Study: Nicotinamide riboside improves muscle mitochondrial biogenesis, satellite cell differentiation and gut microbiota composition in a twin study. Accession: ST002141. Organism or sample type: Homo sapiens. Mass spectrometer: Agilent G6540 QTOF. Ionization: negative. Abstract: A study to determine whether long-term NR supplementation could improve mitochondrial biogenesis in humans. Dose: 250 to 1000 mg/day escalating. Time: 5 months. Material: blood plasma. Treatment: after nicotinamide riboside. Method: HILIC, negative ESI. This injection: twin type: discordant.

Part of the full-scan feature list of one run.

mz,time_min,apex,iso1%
617.001,0.66,1.5e3,-
826.559,0.67,2.8e4,49
824.542,0.67,5.3e3,-
405.000,0.67,1.7e3,-
637.003,0.67,1.5e3,-
512.999,0.67,1.5e3,-
828.574,0.68,2.0e4,44
830.589,0.68,1.3e4,45
426.990,0.68,1.9e3,-
550.997,0.68,1.7e3,-
230.988,0.68,1.6e3,-
622.998,0.68,1.6e3,-
388.998,0.68,1.5e3,-
802.561,0.69,5.8e4,49
800.546,0.69,3.2e3,-
318.987,0.69,2.2e3,-
259.001,0.69,2.2e3,-
464.996,0.69,1.9e3,-
432.997,0.69,1.7e3,-
769.003,0.69,1.6e3,-
428.999,0.69,1.6e3,-
274.992,0.69,1.6e3,-
627.000,0.69,1.5e3,-
442.995,0.70,1.7e3,-
590.994,0.70,1.6e3,-
288.998,0.70,1.5e3,-
178.880,0.73,4.3e3,-
242.988,0.73,1.9e3,-
738.507,0.73,1.8e3,62
396.994,0.73,1.7e3,-
454.998,0.73,1.6e3,-
318.993,0.73,1.6e3,-
615.000,0.75,1.5e3,-
103.040,0.77,8.3e3,-
368.987,0.77,1.6e3,-
117.055,0.79,7.2e3,-
294.988,0.80,1.6e3,-
653.001,0.82,1.5e3,-
549.005,0.87,1.5e3,-
314.108,0.92,6.0e3,14
390.999,0.92,1.5e3,-
129.056,0.93,2.0e4,7
747.564,0.96,3.9e3,-
470.996,0.96,1.5e3,-
790.570,0.97,1.8e3,-
764.555,0.98,8.1e3,42
762.539,0.98,5.8e3,50
61.988,0.98,2.3e3,-
736.523,0.99,2.0e3,55
748.567,1.01,1.7e3,-
314.991,1.01,1.6e3,-
745.548,1.02,2.8e3,47
418.993,1.02,2.0e3,-
562.998,1.02,1.7e3,-
594.994,1.02,1.5e3,-
513.002,1.02,1.5e3,-
103.040,1.03,1.4e4,-
244.988,1.03,3.9e3,-
129.056,1.03,3.7e3,-
719.533,1.03,3.5e3,28
226.992,1.03,2.9e3,-
341.002,1.03,2.8e3,-
130.993,1.03,2.2e3,-
274.995,1.03,2.1e3,-
982.997,1.03,2.1e3,-
332.997,1.03,1.9e3,-
448.998,1.03,1.9e3,-
356.995,1.03,1.9e3,-
306.997,1.03,1.9e3,-
506.994,1.03,1.9e3,-
400.996,1.03,1.8e3,-
118.993,1.03,1.8e3,-
428.993,1.03,1.8e3,-
470.996,1.03,1.8e3,-
498.999,1.03,1.7e3,-
550.996,1.03,1.7e3,-
456.994,1.03,1.7e3,-
505.000,1.03,1.6e3,-
284.997,1.03,1.6e3,-
522.992,1.03,1.6e3,-
252.991,1.03,1.6e3,-
528.999,1.03,1.6e3,-
645.001,1.03,1.6e3,-
180.990,1.03,1.5e3,-
430.996,1.03,1.5e3,-
398.996,1.03,1.5e3,-
420.996,1.03,1.5e3,-
502.998,1.03,1.5e3,-
444.993,1.03,1.5e3,-
209.003,1.03,1.5e3,-
112.986,1.04,7.1e4,2
178.051,1.04,6.5e4,12
68.996,1.04,1.3e4,-
238.078,1.04,6.7e3,-
144.992,1.04,4.9e3,-
276.993,1.04,4.2e3,-
162.983,1.04,3.8e3,-
294.986,1.04,2.6e3,-
390.997,1.04,2.6e3,-
259.000,1.04,2.5e3,-
340.997,1.04,2.4e3,-
423.001,1.04,2.3e3,-
336.993,1.04,2.2e3,-
262.993,1.04,2.0e3,-
324.993,1.04,2.0e3,-
386.992,1.04,2.0e3,-
554.999,1.04,1.9e3,-
417.000,1.04,1.9e3,-
394.989,1.04,1.9e3,-
519.001,1.04,1.9e3,-
286.992,1.04,1.9e3,-
388.995,1.04,1.8e3,-
384.996,1.04,1.8e3,-
339.000,1.04,1.8e3,-
593.001,1.04,1.8e3,-
382.998,1.04,1.7e3,-
549.003,1.04,1.7e3,-
404.997,1.04,1.7e3,-
212.996,1.04,1.7e3,-
516.998,1.04,1.6e3,-
496.996,1.04,1.6e3,-
250.995,1.04,1.6e3,-
494.995,1.04,1.6e3,-
663.004,1.04,1.6e3,-
464.998,1.04,1.6e3,-
155.873,1.04,1.6e3,-
482.996,1.04,1.6e3,-
546.996,1.04,1.5e3,-
552.996,1.04,1.5e3,-
300.992,1.04,1.5e3,-
508.994,1.04,1.5e3,-
364.993,1.04,1.5e3,-
590.998,1.04,1.5e3,-
631.001,1.04,1.5e3,-
448.307,1.05,3.0e3,-
358.995,1.05,2.6e3,-
396.994,1.05,1.9e3,-
302.993,1.05,1.8e3,-
486.997,1.05,1.8e3,-
402.992,1.05,1.7e3,-
354.993,1.05,1.7e3,-
609.001,1.05,1.7e3,-
488.995,1.05,1.6e3,-
454.999,1.05,1.6e3,-
597.003,1.05,1.6e3,-
366.997,1.05,1.5e3,-
492.999,1.05,1.5e3,-
195.053,1.07,1.5e3,-
115.040,1.10,6.7e3,-
522.999,1.11,1.5e3,-
374.991,1.12,2.1e3,-
356.992,1.12,2.0e3,-
588.330,1.14,2.0e3,-
568.361,1.15,5.6e3,38
636.353,1.15,1.7e3,-
524.334,1.16,1.6e3,-
446.996,1.16,1.5e3,-
566.345,1.17,7.8e3,30
634.334,1.17,1.5e3,-
510.252,1.18,1.9e3,-
388.994,1.18,1.5e3,-
564.330,1.20,7.8e3,34
632.318,1.20,1.9e3,-
540.330,1.22,2.1e4,30
608.317,1.22,3.5e3,27
530.301,1.22,2.0e3,-
1035.664,1.22,1.9e3,-
513.000,1.23,1.5e3,-
612.330,1.24,2.6e3,34
338.992,1.24,1.6e3,-
588.330,1.26,8.2e3,34
568.361,1.27,2.4e4,30
590.345,1.27,2.9e3,27
636.348,1.27,2.4e3,33
597.000,1.27,1.6e3,-
436.993,1.28,1.7e3,-
566.347,1.29,3.1e4,30
1089.708,1.29,3.1e3,62
634.334,1.29,2.6e3,-
356.997,1.29,1.7e3,-
1087.694,1.30,3.2e3,60
556.319,1.30,1.9e3,-
1085.678,1.31,3.0e3,50
554.346,1.31,2.2e3,-
350.993,1.31,1.7e3,-
564.331,1.32,2.6e4,31
308.998,1.32,2.3e3,-
1083.662,1.32,1.8e3,-
453.000,1.32,1.5e3,-
306.998,1.33,1.5e3,-
522.996,1.33,1.5e3,-
1059.662,1.34,4.2e3,76
540.999,1.34,1.5e3,-
422.999,1.35,1.5e3,-
540.331,1.36,7.4e4,29
1035.662,1.36,1.1e4,51
480.309,1.36,2.5e3,34
1530.992,1.36,2.4e3,94
336.991,1.37,1.7e3,-
318.988,1.37,1.6e3,-
608.319,1.38,3.9e3,25
538.316,1.39,2.8e3,32
584.356,1.41,5.3e3,36
530.302,1.41,2.2e3,-
418.994,1.41,1.7e3,-
416.998,1.41,1.5e3,-
226.994,1.43,1.7e3,-
402.998,1.43,1.5e3,-
370.996,1.43,1.5e3,-
584.997,1.43,1.5e3,-
294.987,1.44,2.3e3,-
473.000,1.44,1.5e3,-
512.299,1.47,1.8e3,-
556.325,1.47,1.6e3,46
318.987,1.49,1.5e3,-
300.994,1.50,1.6e3,-
468.994,1.50,1.6e3,-
576.249,1.51,2.4e3,-
574.249,1.51,2.3e3,-
332.998,1.51,1.5e3,-
350.990,1.53,1.5e3,-
334.992,1.54,1.5e3,-
357.055,1.58,6.6e3,-
243.062,1.58,3.4e3,-
289.068,1.58,2.8e3,-
333.095,1.58,2.5e3,-
89.024,1.58,2.3e3,-
314.991,1.67,1.5e3,-
452.997,1.72,1.6e3,-
414.997,1.80,1.5e3,-
524.278,1.81,4.7e3,30
374.995,1.81,1.6e3,-
228.037,1.83,2.8e3,-
344.989,1.83,1.5e3,-
644.996,1.83,1.5e3,-
500.278,1.84,5.9e3,29
456.993,1.86,1.6e3,-
185.032,1.87,2.5e3,-
308.998,1.87,1.6e3,-
480.309,1.88,2.4e3,-
478.294,1.91,3.5e3,26
338.993,1.93,1.6e3,-
476.278,1.97,7.7e3,24
263.104,1.97,4.6e3,21
268.987,1.98,1.6e3,-
374.989,1.99,1.6e3,-
382.998,2.01,1.5e3,-
452.278,2.02,3.1e3,-
181.037,2.03,2.6e3,-
482.994,2.10,1.6e3,-
182.033,2.12,3.2e3,-
368.990,2.16,1.6e3,-
486.999,2.23,1.5e3,-
356.994,2.35,1.8e3,-
326.991,2.40,1.7e3,-
209.067,2.50,7.5e3,-
308.998,2.50,1.8e3,-
374.991,2.50,1.6e3,-
294.985,2.50,1.6e3,-
368.993,2.50,1.6e3,-
356.995,2.50,1.5e3,-
199.038,2.51,2.8e3,-
336.993,2.52,1.6e3,-
256.986,2.53,1.7e3,-
454.999,2.55,1.5e3,-
524.995,2.55,1.5e3,-
326.991,2.56,1.6e3,-
350.992,2.61,1.9e3,-
356.996,2.62,1.6e3,-
300.993,2.66,1.5e3,-
228.038,2.68,2.7e3,-
376.990,2.74,1.9e3,-
244.989,2.84,1.7e3,-
116.035,2.85,1.9e3,-
268.987,2.93,1.5e3,-
458.990,2.99,1.5e3,-
440.995,3.00,1.5e3,-
314.990,3.02,1.6e3,-
338.993,3.03,1.7e3,-
470.994,3.04,1.5e3,-
318.985,3.05,1.6e3,-
326.990,3.06,1.9e3,-
374.989,3.10,1.5e3,-
294.985,3.11,1.7e3,-
350.992,3.13,1.6e3,-
451.000,3.13,1.5e3,-
196.946,3.16,1.6e3,-
716.689,3.17,2.7e3,-
548.767,3.18,3.0e3,-
800.649,3.18,2.6e3,24
884.611,3.18,2.6e3,-
886.610,3.18,2.3e3,-
968.573,3.18,1.9e3,42
718.686,3.18,1.8e3,-
550.766,3.18,1.7e3,-
464.805,3.19,2.8e3,-
632.728,3.19,2.7e3,-
1138.494,3.19,1.5e3,-
380.844,3.20,3.7e3,-
634.727,3.20,1.6e3,-
296.883,3.21,5.8e3,-
128.960,3.22,3.2e4,3
212.921,3.22,2.0e3,-
118.930,3.25,3.1e3,-
1002.086,3.27,1.6e3,-
108.902,3.28,7.7e3,-
1006.079,3.28,1.8e3,-
1004.082,3.28,1.8e3,-
110.899,3.37,5.6e3,-
283.083,3.37,2.4e3,-
490.995,3.37,1.7e3,-
472.997,3.38,1.7e3,-
548.997,3.38,1.6e3,-
423.006,3.38,1.5e3,-
955.973,3.38,1.5e3,-
92.928,3.39,3.5e3,-
416.998,3.39,1.6e3,-
406.994,3.39,1.6e3,-
258.764,3.40,2.0e3,-
332.697,3.40,1.7e3,-
94.925,3.41,2.9e3,-
132.868,3.41,1.9e3,-
314.989,3.41,1.7e3,-
302.991,3.41,1.6e3,-
434.995,3.41,1.5e3,-
400.994,3.41,1.5e3,-
134.865,3.42,1.6e3,-
622.998,3.42,1.6e3,-
422.998,3.42,1.5e3,-
358.995,3.43,1.8e3,-
384.994,3.43,1.7e3,-
334.994,3.43,1.6e3,-
468.993,3.43,1.6e3,-
268.987,3.43,1.6e3,-
294.985,3.43,1.5e3,-
386.993,3.44,1.5e3,-
482.995,3.45,1.5e3,-
356.994,3.47,2.0e3,-
366.996,3.47,1.6e3,-
432.993,3.50,1.6e3,-
218.989,3.53,1.6e3,-
512.999,3.55,1.5e3,-
396.994,3.56,1.5e3,-
264.992,3.57,2.0e3,-
326.991,3.60,1.9e3,-
368.989,3.61,1.6e3,-
276.993,3.65,1.7e3,-
440.997,3.65,1.5e3,-
308.998,3.67,1.7e3,-
350.992,3.67,1.6e3,-
243.062,3.71,5.1e3,18
376.990,3.71,1.7e3,-
404.993,3.71,1.5e3,-
326.989,3.82,1.8e3,-
344.984,3.85,1.8e3,-
162.983,3.85,1.6e3,-
276.991,3.87,1.9e3,-
390.997,3.88,1.7e3,-
374.991,3.92,1.8e3,-
294.986,3.92,1.7e3,-
68.996,3.93,4.7e3,-
368.991,3.93,1.5e3,-
244.987,3.96,2.2e3,-
194.989,3.96,2.1e3,-
418.993,3.97,1.6e3,-
276.993,3.99,1.8e3,-
500.996,4.00,1.6e3,-
164.072,4.04,1.5e3,-
458.991,4.05,1.7e3,-
344.984,4.07,1.9e3,-
440.996,4.07,1.5e3,-
338.993,4.09,1.6e3,-
296.996,4.12,1.6e3,-
350.992,4.14,1.6e3,-
386.991,4.14,1.6e3,-
642.999,4.15,1.5e3,-
314.991,4.16,1.5e3,-
408.993,4.17,1.7e3,-
452.996,4.17,1.6e3,-
376.990,4.19,1.6e3,-
324.992,4.21,1.8e3,-
417.001,4.22,1.8e3,-
344.985,4.22,1.7e3,-
203.082,4.22,1.6e3,-
91.004,4.23,9.3e3,-
422.997,4.23,1.5e3,-
326.991,4.25,1.9e3,-
614.997,4.36,1.6e3,-
308.998,4.39,1.5e3,-
284.996,4.40,1.5e3,-
294.988,4.43,1.5e3,-
294.984,4.45,1.7e3,-
128.035,4.46,4.3e3,-
264.993,4.46,1.8e3,-
358.994,4.49,1.5e3,-
144.992,4.54,1.8e3,-
588.897,4.59,5.7e3,13
248.961,4.60,1.5e4,6
180.973,4.60,8.8e3,-
452.923,4.60,7.6e3,10
